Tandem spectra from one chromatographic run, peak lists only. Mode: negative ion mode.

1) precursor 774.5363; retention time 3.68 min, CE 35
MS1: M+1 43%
95.0648(13)
100.9329(22)
158.9744(33)
542.2189(27)
689.5182(100)

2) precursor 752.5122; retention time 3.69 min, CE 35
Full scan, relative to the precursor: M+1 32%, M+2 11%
96.9688(5)
139.8508(7)
225.2632(8)
263.7575(8)
393.3456(8)
427.5140(9)
443.9379(9)
472.7888(9)
590.4531(18)
638.4376(10)
686.6871(9)
706.4275(11)
716.5368(11)
752.5068(100)

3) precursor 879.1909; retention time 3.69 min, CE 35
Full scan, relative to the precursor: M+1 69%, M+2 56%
91.9443(15)
100.0998(15)
136.1068(19)
158.1844(24)
165.0400(28)
185.0817(22)
214.0583(24)
223.0271(100)
224.2425(25)
297.0444(26)
414.1642(29)
535.1989(26)
635.3023(29)
678.1305(32)

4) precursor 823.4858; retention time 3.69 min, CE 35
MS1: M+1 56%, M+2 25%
100.9329(68)
115.9199(35)
158.9744(100)
168.8026(6)
172.9906(6)
192.0395(6)
321.8990(6)
343.8010(7)
370.8290(8)
388.4654(7)
451.9453(6)
493.1063(10)
666.5256(7)
736.5480(7)

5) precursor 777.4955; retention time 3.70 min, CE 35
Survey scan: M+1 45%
88.1026(11)
89.9071(11)
95.1259(12)
112.9848(100)
117.9024(16)
145.0589(16)
149.8960(17)
159.9843(18)
167.0562(20)
251.9045(19)
283.2097(20)
423.0333(25)
713.3642(27)
762.7141(25)

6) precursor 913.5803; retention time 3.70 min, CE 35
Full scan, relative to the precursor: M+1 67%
110.9385(6)
112.9119(5)
132.1409(6)
160.1245(6)
168.8144(6)
257.1534(12)
261.7833(7)
333.1540(9)
484.9164(9)
495.9431(7)
631.8771(8)
840.2520(8)
913.5797(100)

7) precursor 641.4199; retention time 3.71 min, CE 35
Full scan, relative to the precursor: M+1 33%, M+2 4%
78.9585(45)
155.8311(5)
191.7816(4)
293.1866(6)
307.2030(78)
333.2088(21)
351.2184(8)
358.2085(5)
463.2717(18)
470.1077(4)
505.3203(18)
595.3666(14)
613.4835(4)
641.4197(100)

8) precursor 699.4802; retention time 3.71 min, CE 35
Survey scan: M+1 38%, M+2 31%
100.9336(5)
130.0872(8)
240.7234(4)
247.8105(5)
293.9160(5)
327.7960(5)
337.2865(5)
387.1306(5)
420.3605(32)
438.3710(42)
459.5590(5)
468.3806(10)
663.5089(100)
699.4859(60)

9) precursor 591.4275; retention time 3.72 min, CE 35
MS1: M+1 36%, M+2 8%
211.2056(22)
257.2109(100)
333.2089(17)
591.4277(46)

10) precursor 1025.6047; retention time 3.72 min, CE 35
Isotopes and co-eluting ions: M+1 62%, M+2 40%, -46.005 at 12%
109.9617(2)
172.1080(3)
214.1183(4)
215.0814(2)
418.2068(9)
467.2272(2)
536.2490(8)
677.3270(8)
721.3523(4)
915.5915(3)
927.5866(3)
945.6018(36)
989.6280(100)
1025.6173(3)

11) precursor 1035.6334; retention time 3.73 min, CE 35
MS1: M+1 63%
214.1183(6)
232.1086(3)
418.2069(4)
536.2490(10)
654.5670(3)
710.5736(3)
721.3582(3)
915.5958(4)
927.5957(5)
945.6018(41)
971.6182(4)
976.3428(4)
989.6274(100)
1033.3705(3)

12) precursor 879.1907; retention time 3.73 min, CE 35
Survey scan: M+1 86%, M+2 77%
94.0589(34)
118.0273(45)
145.1832(69)
159.0087(56)
165.0401(74)
223.0271(95)
287.0633(71)
314.3261(84)
376.2339(71)
562.2744(88)
618.7083(81)
640.9119(72)
809.1024(100)

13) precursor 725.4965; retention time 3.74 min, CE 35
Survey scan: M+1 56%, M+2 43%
100.9335(6)
130.0873(7)
186.1245(6)
417.0680(5)
432.3596(7)
446.3763(19)
450.3699(8)
456.0002(5)
464.3870(28)
480.3810(7)
494.3968(5)
642.9001(5)
689.5247(100)
725.5015(55)

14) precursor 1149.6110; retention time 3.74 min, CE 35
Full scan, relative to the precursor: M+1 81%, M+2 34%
115.9198(70)
127.0562(12)
158.9745(100)
160.8708(15)
183.9637(17)
240.0956(23)
286.1073(20)
294.2346(20)
298.2898(20)
504.0283(21)
506.9566(21)
930.1699(21)
989.6180(44)
1064.3583(22)

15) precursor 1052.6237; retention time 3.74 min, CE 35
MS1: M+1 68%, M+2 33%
110.8515(3)
115.0132(3)
178.0377(4)
235.0484(5)
418.2065(11)
535.5573(5)
536.2501(8)
902.2753(6)
945.6003(40)
972.6198(20)
989.6292(100)
1016.6474(40)
1047.3708(6)
1052.6182(10)

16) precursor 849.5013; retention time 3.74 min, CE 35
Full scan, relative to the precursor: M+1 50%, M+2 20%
96.9304(7)
100.9329(91)
115.9199(44)
158.9744(100)
251.0783(12)
386.1896(14)

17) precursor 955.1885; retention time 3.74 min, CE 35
96.9683(47)
97.0644(49)
125.8885(63)
204.1820(70)
238.7757(79)
256.9731(82)
331.1919(87)
339.0004(100)
358.2215(81)
531.9091(85)

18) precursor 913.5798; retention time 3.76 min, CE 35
110.9976(16)
131.8300(21)
148.8648(23)
200.1114(24)
205.8317(22)
223.0512(29)
261.9310(25)
310.7822(29)
313.3140(30)
873.8716(29)
913.5782(100)

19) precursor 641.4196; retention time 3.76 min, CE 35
78.9585(45)
182.0567(4)
293.1873(6)
307.2029(83)
333.2090(25)
341.2356(3)
374.3885(4)
389.6820(3)
463.2718(17)
505.3191(12)
595.3672(13)
641.4197(100)

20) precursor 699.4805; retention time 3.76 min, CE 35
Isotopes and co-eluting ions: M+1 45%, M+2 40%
93.0691(19)
94.9252(24)
108.9347(21)
126.1369(22)
131.9198(21)
228.9459(23)
235.0719(22)
265.7072(20)
438.3701(41)
663.5100(100)
699.4823(49)

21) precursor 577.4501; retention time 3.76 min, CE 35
84.0721(4)
89.9008(4)
118.8359(4)
189.9604(4)
218.7687(4)
248.8420(4)
465.0640(4)
476.5602(4)
513.4753(5)
515.4818(6)
531.4864(24)
533.4912(7)
559.4703(8)
577.4523(100)

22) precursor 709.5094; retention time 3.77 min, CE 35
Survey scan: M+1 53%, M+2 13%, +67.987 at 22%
124.0518(3)
219.0890(4)
352.7870(4)
354.3645(4)
471.9090(4)
574.4531(100)
664.5121(18)

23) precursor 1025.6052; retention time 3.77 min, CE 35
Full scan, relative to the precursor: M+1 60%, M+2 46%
109.9623(2)
164.0705(3)
172.1080(4)
203.0813(2)
214.1183(3)
418.2072(8)
536.2488(10)
677.3274(9)
721.3532(4)
927.5915(4)
945.6025(34)
971.6166(3)
989.6282(100)
1025.6051(6)

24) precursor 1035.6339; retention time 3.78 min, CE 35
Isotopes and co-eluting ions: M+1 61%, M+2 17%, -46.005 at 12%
164.0707(5)
172.1079(4)
214.1185(3)
215.0814(3)
418.2063(11)
467.2272(3)
519.2206(3)
536.2495(9)
677.3271(6)
915.5929(3)
927.5917(5)
945.6027(37)
971.6176(3)
989.6274(100)

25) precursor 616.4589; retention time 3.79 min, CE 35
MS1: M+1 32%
97.8888(4)
187.1244(3)
350.2355(100)
375.2371(10)
420.9513(4)
440.8370(3)
462.2866(7)
462.8453(3)
465.5320(4)
480.2953(70)
554.3137(5)
570.3451(46)
602.0423(4)
616.4591(83)

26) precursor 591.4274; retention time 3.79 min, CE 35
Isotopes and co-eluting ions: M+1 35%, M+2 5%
173.0219(2)
211.2056(21)
243.1951(4)
253.1230(4)
257.2109(100)
289.3440(2)
317.2373(2)
333.2091(16)
545.4656(3)
549.5292(2)
591.4304(45)

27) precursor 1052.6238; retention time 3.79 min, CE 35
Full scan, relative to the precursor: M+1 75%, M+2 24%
187.8940(6)
418.2076(11)
536.2484(13)
537.2540(9)
641.1696(6)
677.3281(7)
752.0143(6)
938.4196(6)
945.0590(6)
945.6013(46)
972.6213(44)
989.6291(98)
1016.6472(100)
1052.6241(12)

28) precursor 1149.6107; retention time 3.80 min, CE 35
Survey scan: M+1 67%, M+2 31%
115.9198(56)
124.9454(22)
158.9745(100)
167.9099(22)
190.9862(22)
198.0058(22)
199.0229(22)
220.7626(21)
254.0392(29)
990.6259(33)

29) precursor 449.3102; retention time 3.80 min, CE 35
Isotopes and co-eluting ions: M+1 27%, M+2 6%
80.0115(23)
124.0822(20)
139.0758(33)
152.0271(20)
259.0071(25)
293.8976(21)
337.3466(48)
383.3514(100)
407.3518(73)

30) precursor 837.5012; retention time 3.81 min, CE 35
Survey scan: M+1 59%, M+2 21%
100.9328(79)
102.9697(8)
104.9093(9)
115.9198(49)
132.1185(10)
150.1293(14)
151.8036(11)
158.9744(100)
310.1182(13)
438.9833(14)
526.5248(14)
554.4819(19)
633.7814(15)
675.6530(15)

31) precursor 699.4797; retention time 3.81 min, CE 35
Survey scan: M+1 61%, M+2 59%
99.9912(8)
112.8646(8)
116.0718(8)
158.0800(9)
339.8203(9)
385.3838(9)
404.9573(9)
426.3537(8)
434.3756(30)
452.3865(42)
482.3969(13)
537.4675(9)
663.5084(100)
699.4863(60)

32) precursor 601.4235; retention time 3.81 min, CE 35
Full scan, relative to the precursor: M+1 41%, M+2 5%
105.1271(1)
114.9298(1)
121.8912(1)
210.2260(1)
448.2772(1)
453.0223(1)
555.3683(1)
583.4119(2)
601.4235(100)

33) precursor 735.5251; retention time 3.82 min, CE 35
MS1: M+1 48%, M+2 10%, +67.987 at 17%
98.0294(3)
116.9866(4)
130.0868(6)
200.0885(4)
298.2677(5)
446.3736(36)
450.3687(7)
464.3838(27)
494.3941(12)
650.4851(6)
675.5052(9)
678.1027(6)
689.5194(100)

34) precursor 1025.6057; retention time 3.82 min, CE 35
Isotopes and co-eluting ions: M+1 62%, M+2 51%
109.9621(3)
164.0704(3)
172.1079(3)
214.1185(4)
418.2070(10)
536.2489(8)
635.3148(2)
677.3279(8)
721.3538(5)
927.5930(3)
945.6016(33)
971.6229(2)
989.6281(100)
1025.6062(6)

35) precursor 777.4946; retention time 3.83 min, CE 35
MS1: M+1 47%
86.0558(9)
93.0162(11)
93.8629(10)
94.0668(12)
95.1236(12)
104.0228(13)
112.9849(100)
125.1398(19)
178.8872(20)
235.7870(21)
240.2887(22)
249.7171(21)
306.1765(22)

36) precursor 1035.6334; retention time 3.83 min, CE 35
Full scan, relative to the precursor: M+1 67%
221.2780(4)
344.9026(4)
399.3597(5)
418.2072(11)
442.0410(5)
536.2489(11)
608.3074(5)
677.3258(6)
782.7621(5)
791.3325(5)
830.2401(5)
915.5864(6)
945.6011(47)
989.6276(100)

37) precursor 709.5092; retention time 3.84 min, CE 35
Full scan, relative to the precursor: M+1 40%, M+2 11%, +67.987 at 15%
116.0718(9)
168.1145(7)
171.1507(2)
186.1251(6)
215.1405(3)
282.2808(4)
284.2350(4)
351.3022(3)
397.2466(7)
434.3764(33)
452.3871(32)
482.3980(11)
663.5092(100)

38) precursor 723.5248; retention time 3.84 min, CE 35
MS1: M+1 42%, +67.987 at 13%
130.0875(8)
168.1144(5)
186.1250(7)
199.1810(3)
268.2647(3)
337.2850(3)
420.3605(32)
425.2781(5)
438.3713(33)
451.3415(2)
468.3822(21)
677.5247(100)

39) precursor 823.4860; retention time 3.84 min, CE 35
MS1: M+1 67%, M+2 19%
99.9249(3)
100.9330(73)
115.9200(50)
158.9746(100)
226.0867(2)
326.2178(2)
350.2346(2)
619.4796(19)

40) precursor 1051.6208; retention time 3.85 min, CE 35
109.8716(3)
113.9974(3)
214.1185(10)
282.0373(5)
361.7966(4)
418.2083(16)
467.2839(6)
536.2498(17)
544.3901(5)
635.3185(5)
677.3271(11)
743.6299(5)
971.6176(47)
1015.6441(100)

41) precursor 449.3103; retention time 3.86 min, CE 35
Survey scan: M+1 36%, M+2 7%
79.9306(6)
83.0496(6)
88.0406(6)
96.1069(6)
139.0758(9)
337.3461(42)
383.3513(100)

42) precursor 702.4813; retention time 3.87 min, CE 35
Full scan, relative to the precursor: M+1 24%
116.0714(8)
168.1143(9)
397.2453(4)
398.2503(6)
434.3762(13)
435.3797(24)
452.3864(12)
453.3902(24)
457.5102(4)
483.4000(5)
594.2934(4)
664.5127(100)
666.5179(14)
702.4876(68)

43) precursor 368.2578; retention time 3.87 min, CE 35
69.9981(11)
116.0499(35)
156.9980(16)
183.0499(20)
199.0449(38)
208.2520(11)
224.0759(70)
253.1266(11)
264.0347(14)
268.0661(16)
296.0969(71)
324.0918(89)
344.9207(11)
368.2581(100)

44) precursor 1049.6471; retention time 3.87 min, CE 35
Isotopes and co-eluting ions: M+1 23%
102.8536(11)
111.0510(12)
137.0347(15)
171.8370(18)
386.0628(20)
445.1127(16)
520.5754(18)
610.9136(16)
664.5002(20)
718.8244(18)
959.6199(40)
1003.6427(100)

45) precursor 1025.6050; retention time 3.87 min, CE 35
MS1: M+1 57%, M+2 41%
108.0742(3)
154.0063(4)
156.1023(4)
175.9752(4)
191.8479(5)
393.0656(5)
456.3367(5)
536.2469(9)
677.3242(6)
945.6002(23)
989.6260(100)
1025.5901(8)

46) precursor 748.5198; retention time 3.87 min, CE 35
116.0707(6)
164.9161(3)
168.1129(6)
186.1236(6)
212.8392(2)
282.2772(4)
349.9196(2)
385.7838(2)
397.2426(8)
434.3722(26)
452.3829(32)
476.1974(9)
482.3938(13)
663.5031(100)

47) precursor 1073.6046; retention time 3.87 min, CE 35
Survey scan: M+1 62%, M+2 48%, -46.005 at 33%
164.0712(4)
200.7770(3)
268.9427(4)
378.0193(4)
466.2089(9)
536.2490(17)
580.2779(5)
601.7036(4)
729.9399(4)
848.5257(4)
993.6011(28)
1008.0698(4)
1037.6285(100)
1073.6066(4)

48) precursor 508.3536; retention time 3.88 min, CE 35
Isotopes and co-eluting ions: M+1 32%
71.9258(4)
78.9584(58)
97.9442(4)
140.0109(100)
141.0142(7)
174.9555(5)
193.7727(4)
214.8983(4)
259.0200(4)
264.8329(4)
305.9011(4)
447.4548(5)
491.4438(5)

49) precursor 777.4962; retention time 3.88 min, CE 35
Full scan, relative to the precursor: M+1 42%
112.9848(100)
134.8953(3)
181.8066(3)
204.1856(3)
236.8821(3)
274.9107(3)
302.6926(3)
318.8617(4)
361.9825(4)
381.0914(3)
434.3683(4)
482.3945(4)
558.8415(4)
663.5038(13)

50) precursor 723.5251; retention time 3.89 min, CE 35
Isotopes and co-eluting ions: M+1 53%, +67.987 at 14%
103.0790(4)
110.9876(3)
130.0872(8)
196.0639(3)
260.7171(4)
420.3610(22)
438.3716(24)
468.3820(14)
507.0552(4)
677.5244(100)

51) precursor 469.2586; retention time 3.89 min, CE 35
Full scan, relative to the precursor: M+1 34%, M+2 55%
85.9085(56)
92.9368(57)
100.9278(60)
128.1055(62)
278.7325(72)
302.9253(66)
314.7758(65)
315.0624(60)
320.3300(62)
333.0722(100)
423.1223(87)
437.0552(56)
445.7131(58)

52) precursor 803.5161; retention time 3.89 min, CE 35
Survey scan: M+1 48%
96.9594(18)
112.9848(46)
139.0061(100)
153.1821(15)
180.9128(15)
185.8968(17)
186.9013(15)
273.0737(19)
458.7701(16)
500.3739(19)
626.3630(18)

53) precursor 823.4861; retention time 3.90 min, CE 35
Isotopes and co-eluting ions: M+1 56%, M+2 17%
99.9251(3)
100.9329(64)
115.9200(48)
158.9745(100)
619.4807(7)

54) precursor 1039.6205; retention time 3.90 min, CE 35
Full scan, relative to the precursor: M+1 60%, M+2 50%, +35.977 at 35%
164.0707(3)
203.0813(3)
214.1182(4)
418.2078(12)
550.2648(9)
649.3340(3)
691.3438(10)
735.3656(2)
941.6079(3)
959.6175(44)
985.6320(2)
1001.6277(5)
1003.6429(100)
1039.6202(5)

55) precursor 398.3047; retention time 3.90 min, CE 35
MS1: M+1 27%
88.8894(10)
108.1255(13)
116.0499(19)
141.1137(11)
398.3049(100)

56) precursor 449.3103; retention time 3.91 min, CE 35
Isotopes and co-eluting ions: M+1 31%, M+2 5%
72.0499(4)
75.9962(4)
85.0232(4)
162.1220(4)
208.8130(4)
243.9338(4)
337.3461(40)
383.3513(100)

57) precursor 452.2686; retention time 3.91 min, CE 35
124.0648(16)
188.1866(17)
193.9635(19)
194.9403(19)
306.3000(19)
338.3493(21)
384.3545(100)
407.4694(17)

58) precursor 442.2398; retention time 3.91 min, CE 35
75.0082(61)
88.8673(39)
96.0447(41)
289.3180(43)
366.3440(100)

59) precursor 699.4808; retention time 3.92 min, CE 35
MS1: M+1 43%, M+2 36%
116.0719(8)
168.1145(5)
186.1250(6)
282.2807(4)
284.2351(3)
351.3023(5)
397.2465(7)
434.3764(30)
452.3871(33)
482.3981(9)
663.5092(100)
699.4861(59)

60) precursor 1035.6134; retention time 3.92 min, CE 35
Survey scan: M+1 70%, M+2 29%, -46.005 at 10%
109.9600(2)
130.0612(2)
236.1022(3)
365.1602(4)
425.1800(2)
528.3784(4)
554.2381(4)
657.4360(5)
697.3313(4)
822.5132(4)
860.5507(2)
989.6072(100)

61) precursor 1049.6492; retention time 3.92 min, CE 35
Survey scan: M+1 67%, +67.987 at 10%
172.1089(3)
215.0808(5)
337.6959(3)
418.2072(18)
550.2646(12)
583.7854(3)
649.3326(6)
691.3431(8)
932.2739(4)
941.6096(5)
959.6166(45)
985.0467(3)
985.6317(4)
1003.6426(100)

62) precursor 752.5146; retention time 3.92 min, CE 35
94.9711(15)
103.9478(20)
108.9383(18)
121.9323(21)
129.1733(20)
134.9860(23)
201.7706(32)
205.8806(32)
278.1085(35)
421.8441(31)
531.0933(37)
689.5167(35)
752.5101(100)

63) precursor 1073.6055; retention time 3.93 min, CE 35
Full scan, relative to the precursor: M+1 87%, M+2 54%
121.0557(3)
164.1893(5)
203.0806(6)
214.1510(5)
451.4255(5)
466.2072(9)
536.2497(23)
543.2731(7)
689.5186(10)
725.3285(9)
993.6013(44)
1037.6277(100)
1052.4454(6)

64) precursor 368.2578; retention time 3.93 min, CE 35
86.0217(7)
116.0498(43)
183.0493(12)
197.0195(8)
199.0441(19)
224.0760(32)
266.0140(9)
268.0654(10)
294.9004(9)
296.0969(28)
324.0916(59)
368.2579(100)

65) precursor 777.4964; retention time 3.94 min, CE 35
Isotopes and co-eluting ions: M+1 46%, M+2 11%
89.0016(2)
102.0076(3)
112.9848(100)
124.1436(4)
187.8530(5)
337.3027(5)
425.0465(6)
581.0690(5)
663.5049(17)
678.4623(6)
777.4924(8)

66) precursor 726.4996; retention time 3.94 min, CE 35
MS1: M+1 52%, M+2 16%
112.9854(10)
115.9206(5)
116.0717(7)
177.8338(5)
291.3486(5)
452.3853(6)
460.3909(12)
461.3954(23)
478.4005(10)
479.4056(22)
509.4165(9)
663.5095(18)
690.5279(100)
726.5048(77)

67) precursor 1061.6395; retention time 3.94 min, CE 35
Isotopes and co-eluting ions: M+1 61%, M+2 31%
162.0546(3)
536.2454(2)
554.2366(4)
554.3937(3)
575.0991(2)
677.3279(4)
683.4507(6)
971.6166(10)
1015.6266(100)

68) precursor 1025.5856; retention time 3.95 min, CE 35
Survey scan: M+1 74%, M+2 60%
162.0543(3)
211.9500(3)
260.3163(3)
289.1378(3)
390.0119(4)
404.3262(4)
530.5743(3)
554.2380(7)
657.4361(5)
697.3320(5)
989.4889(5)
989.6068(100)
1015.1228(4)
1025.5845(9)

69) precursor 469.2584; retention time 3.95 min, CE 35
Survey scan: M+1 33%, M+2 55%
67.9869(54)
112.9849(70)
134.0012(42)
153.1014(44)
181.9015(46)
210.8921(43)
226.8509(51)
251.9657(52)
315.0607(65)
333.0727(88)
389.3275(47)
423.1209(100)

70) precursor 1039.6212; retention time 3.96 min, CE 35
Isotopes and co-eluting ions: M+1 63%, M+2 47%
164.0705(3)
172.1080(2)
214.1183(4)
418.2075(10)
550.2645(7)
649.3336(2)
691.3435(8)
735.3696(3)
941.6077(5)
959.6177(38)
985.6323(3)
1003.6434(100)
1039.6212(5)

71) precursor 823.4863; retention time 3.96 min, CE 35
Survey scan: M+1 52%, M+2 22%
94.0487(2)
100.9329(83)
107.8845(2)
115.9199(46)
125.0150(3)
145.0019(3)
158.9744(100)
224.1632(4)
266.2127(4)
377.2815(4)
454.3709(4)
619.4763(8)

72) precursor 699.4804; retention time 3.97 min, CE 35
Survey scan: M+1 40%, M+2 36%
116.0718(7)
168.1144(6)
171.1500(2)
186.1252(7)
282.2811(4)
284.2346(4)
351.3025(6)
397.2464(8)
434.3764(33)
452.3869(36)
482.3979(10)
663.5089(100)
699.4856(60)

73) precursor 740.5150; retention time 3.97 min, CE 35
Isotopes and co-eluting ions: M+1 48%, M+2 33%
87.0983(32)
110.1331(40)
124.1485(47)
133.1090(44)
156.8846(45)
158.9729(59)
704.5387(100)
708.5554(69)
740.5152(87)

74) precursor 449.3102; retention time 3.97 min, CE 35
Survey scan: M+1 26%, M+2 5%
111.9736(5)
145.8199(5)
145.9413(5)
158.9883(5)
168.1233(4)
173.7938(5)
211.2413(5)
323.6649(6)
337.3460(42)
362.8125(5)
383.3512(100)

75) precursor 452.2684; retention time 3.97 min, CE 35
140.0024(19)
338.3506(27)
384.3542(100)

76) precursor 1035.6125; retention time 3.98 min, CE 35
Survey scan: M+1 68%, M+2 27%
109.9599(2)
130.0613(3)
236.1023(3)
365.1594(4)
422.3365(2)
425.1809(2)
528.3777(4)
554.2385(4)
657.4362(6)
697.3318(5)
822.5124(4)
860.5506(2)
989.6067(100)

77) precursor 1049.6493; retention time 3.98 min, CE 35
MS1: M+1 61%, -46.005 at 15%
214.1187(3)
340.6529(3)
376.1951(3)
418.2078(10)
432.2212(6)
550.2655(7)
691.3434(7)
735.3668(4)
780.4763(4)
794.4636(3)
941.6051(5)
959.6183(36)
1003.6435(100)
1008.6061(3)

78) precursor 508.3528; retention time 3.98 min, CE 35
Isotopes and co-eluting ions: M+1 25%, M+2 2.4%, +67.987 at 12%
78.9584(43)
84.9903(16)
99.0058(19)
140.0110(100)
141.0148(17)
159.1579(16)
169.9560(14)
226.7980(14)
304.9124(22)
449.4347(14)

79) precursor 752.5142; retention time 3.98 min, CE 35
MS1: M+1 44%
92.0323(19)
94.9715(19)
97.8750(21)
105.0961(22)
118.0076(24)
176.1097(37)
188.1181(33)
216.9735(33)
294.7814(44)
319.2026(36)
328.3805(32)
589.5830(35)
689.5183(63)
752.5100(100)

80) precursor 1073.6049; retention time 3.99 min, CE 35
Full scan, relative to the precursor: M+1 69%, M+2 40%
137.0087(12)
144.0630(11)
145.1686(11)
146.8080(11)
176.8186(11)
190.9320(13)
197.9586(12)
232.7665(14)
268.1372(14)
493.0742(16)
529.2272(15)
701.5906(14)
993.6022(25)
1037.6277(100)

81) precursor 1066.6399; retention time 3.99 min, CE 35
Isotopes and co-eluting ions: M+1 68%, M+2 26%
350.7650(7)
454.4259(8)
550.2683(8)
598.5792(8)
638.5716(7)
641.7729(7)
650.3329(7)
691.3446(9)
792.8492(8)
843.7225(8)
959.6178(28)
986.6361(35)
1003.6434(85)
1030.6635(100)

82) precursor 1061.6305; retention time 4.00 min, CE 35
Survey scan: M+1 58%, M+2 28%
162.0548(3)
236.1027(3)
365.1599(4)
425.1822(5)
511.2549(2)
554.2375(4)
554.3948(3)
677.5220(6)
683.4492(4)
697.3320(3)
848.5270(4)
886.5643(3)
971.6220(4)
1015.6247(100)

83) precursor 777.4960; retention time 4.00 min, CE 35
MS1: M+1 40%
105.0462(20)
112.9847(100)
120.0813(20)
131.0161(24)
142.0292(27)
162.0224(26)
203.0056(25)
228.8599(27)
584.4688(35)
620.3444(29)
624.6071(28)
679.2316(27)
679.3007(33)
725.5179(38)

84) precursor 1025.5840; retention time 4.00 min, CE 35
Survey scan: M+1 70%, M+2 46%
103.1371(4)
171.9779(5)
224.2665(7)
498.4750(8)
554.2379(7)
589.1537(7)
657.4356(11)
663.5844(8)
672.6633(7)
696.5995(7)
945.1118(8)
989.6072(100)
1025.5844(11)

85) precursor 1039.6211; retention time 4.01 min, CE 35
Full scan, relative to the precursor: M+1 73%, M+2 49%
164.0709(3)
172.1080(3)
214.1180(3)
418.2072(7)
432.2233(4)
536.2488(5)
550.2656(3)
691.3430(9)
735.3716(3)
929.6185(3)
941.6058(4)
959.6174(40)
1003.6434(100)
1039.6235(5)

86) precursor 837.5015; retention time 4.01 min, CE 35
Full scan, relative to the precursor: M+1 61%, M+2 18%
100.9329(71)
101.9330(15)
115.9199(38)
116.9202(10)
120.9913(3)
136.0848(3)
144.1302(3)
158.9745(100)
159.9749(24)
241.9023(4)
256.9619(4)
282.9007(5)
423.9954(4)
546.8528(5)

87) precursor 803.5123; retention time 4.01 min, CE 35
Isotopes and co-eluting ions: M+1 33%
94.0309(13)
104.1023(16)
108.0846(17)
109.0349(15)
112.9848(100)
131.9415(19)
134.8724(22)
139.0061(24)
169.8519(22)
180.2221(26)
297.7790(27)
318.9541(30)
796.4081(29)

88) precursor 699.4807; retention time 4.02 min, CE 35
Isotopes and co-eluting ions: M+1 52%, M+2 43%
110.8509(7)
154.0682(7)
163.0100(9)
197.9796(7)
397.2454(7)
434.3752(29)
452.3874(44)
482.3971(10)
507.3466(8)
663.5084(100)
699.4860(60)

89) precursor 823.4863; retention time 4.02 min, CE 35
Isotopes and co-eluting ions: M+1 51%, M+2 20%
100.9329(93)
111.9442(11)
115.9200(52)
144.9225(29)
158.9745(100)
164.0224(16)
213.9643(17)
319.9299(17)
471.9735(18)

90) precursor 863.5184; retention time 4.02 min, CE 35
100.9330(100)
115.9202(38)
158.9747(81)
280.2313(41)
429.1066(50)
484.3788(44)
710.5449(42)

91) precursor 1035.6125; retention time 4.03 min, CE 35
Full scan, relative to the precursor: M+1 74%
162.0545(3)
365.1598(5)
392.6631(2)
422.3336(3)
528.3784(5)
554.2366(5)
573.4412(3)
657.4375(6)
697.3339(4)
772.7108(2)
842.7852(2)
989.4875(4)
989.6062(100)
1014.7225(2)

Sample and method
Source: Homo sapiens
MS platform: Obitrap ID-X Tribrid
Material: tibial bone
Time: 219 days post-mortem
Method: HILIC, negative ESI, metabolomics
Clinical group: deceased body donor
Decomposition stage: Skeletonised
Study: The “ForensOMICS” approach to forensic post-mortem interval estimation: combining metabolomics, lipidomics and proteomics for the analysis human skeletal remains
